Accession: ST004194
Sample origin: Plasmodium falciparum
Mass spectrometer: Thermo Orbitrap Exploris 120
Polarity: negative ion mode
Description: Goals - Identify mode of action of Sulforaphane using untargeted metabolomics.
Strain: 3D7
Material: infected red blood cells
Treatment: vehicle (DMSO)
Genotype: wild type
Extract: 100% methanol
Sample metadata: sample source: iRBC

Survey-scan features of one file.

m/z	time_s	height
809.478	361	9.9e5
965.666	361	9.6e5
531.334	361	9.5e5
903.666	361	9.3e5
743.488	361	9.2e5
750.495	361	9.0e5
599.321	361	8.4e5
353.049	362	4.2e7
75.009	362	1.4e7
805.386	362	1.1e7
121.030	362	8.9e6
133.087	362	4.0e6
615.239	362	3.1e6
1031.553	362	2.8e6
371.059	362	1.5e6
313.119	362	1.4e6
162.903	362	1.2e6
208.061	362	1.1e6
524.300	362	1.0e6
101.061	362	1.0e6
201.124	362	9.6e5
528.268	362	8.0e6
474.236	362	5.0e6
634.322	362	1.9e6
190.054	362	1.2e6
75.009	366	1.2e7
94.981	367	1.0e6
75.009	370	1.4e7
138.056	371	1.1e6
515.328	372	1.3e6
166.054	373	1.5e6
75.009	373	8.6e6
94.981	374	1.0e6
75.009	375	9.0e6
168.067	380	9.8e5
94.981	381	1.0e6
91.022	383	1.3e6
94.981	386	1.1e6
91.022	387	1.4e6
75.009	393	2.8e6
